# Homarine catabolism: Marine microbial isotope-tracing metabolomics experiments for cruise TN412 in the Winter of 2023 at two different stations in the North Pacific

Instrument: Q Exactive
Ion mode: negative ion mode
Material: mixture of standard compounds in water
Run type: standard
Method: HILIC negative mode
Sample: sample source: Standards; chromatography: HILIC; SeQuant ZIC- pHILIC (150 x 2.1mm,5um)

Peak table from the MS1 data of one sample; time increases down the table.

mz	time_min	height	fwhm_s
140.054	24.63	4.1e4	14
141.049	24.63	4.0e4	8
144.029	24.64	8.0e4	21
97.011	24.64	6.7e4	38
124.022	24.64	5.7e4	19
188.954	24.64	5.5e4	31
158.046	24.64	4.8e4	30
82.048	24.64	4.6e4	19
179.057	24.66	2.8e5	90
128.045	24.66	9.9e4	69
272.924	24.66	5.4e4	20
128.034	24.67	1.9e5	72
203.093	24.67	6.5e4	35
61.017	24.69	3.4e5	6
211.912	24.69	5.8e4	9
145.024	24.70	5.4e4	8
112.984	24.70	4.7e4	14
198.956	24.70	4.3e4	7
113.023	24.70	4.3e4	16
237.063	24.70	4.3e4	8
195.088	24.70	3.7e4	11
71.024	24.72	5.3e4	12
76.969	24.72	4.3e4	15
109.014	24.75	7.3e4	38
138.913	24.75	4.4e4	23
162.041	24.75	4.1e4	16
73.039	24.75	3.7e4	6
178.025	24.77	6.1e4	60
161.082	24.77	4.7e4	21
248.079	24.77	3.9e4	21
82.960	24.78	4.0e4	10
214.933	24.80	4.7e4	15
226.073	24.80	4.1e4	7
125.054	24.80	3.7e4	20
196.036	24.81	4.3e4	8
229.073	24.81	4.1e4	9
149.082	24.81	4.0e4	9
104.034	24.83	5.7e4	10
215.057	24.84	5.4e4	10
101.034	24.86	2.6e5	72
84.021	24.86	7.2e4	99
216.052	24.86	4.0e4	6
117.029	24.87	6.4e4	16
169.025	24.87	6.1e4	36
83.000	24.89	9.8e4	38
115.014	24.90	2.6e5	19
104.024	24.90	1.8e5	36
141.965	24.90	4.4e4	7
211.912	24.90	4.2e4	9
155.035	24.90	3.6e4	9
84.019	24.92	4.0e5	85
84.008	24.92	4.0e5	9
129.029	24.92	3.0e5	69
85.039	24.92	2.5e5	82
87.019	24.92	2.1e5	72
136.014	24.92	1.4e5	47
121.003	24.92	1.1e5	89
106.016	24.92	8.8e4	12
122.071	24.92	6.3e4	4
107.011	24.92	5.6e4	11
110.024	24.94	4.1e5	84
72.008	24.94	4.1e5	49
94.979	24.94	3.7e5	46
87.008	24.94	3.4e5	71
131.035	24.94	3.3e5	7
126.019	24.94	2.3e5	58
180.041	24.94	1.7e5	35
124.039	24.94	1.4e5	34
102.055	24.94	1.1e5	47
93.028	24.94	9.9e4	10
103.002	24.94	7.7e4	8
88.039	24.94	7.5e4	82
114.030	24.94	7.3e4	70
100.022	24.94	5.0e4	10
247.912	24.94	4.4e4	8
140.965	24.95	3.6e5	18
61.001	24.95	2.9e5	9
156.942	24.95	2.2e5	18
143.045	24.95	1.8e5	71
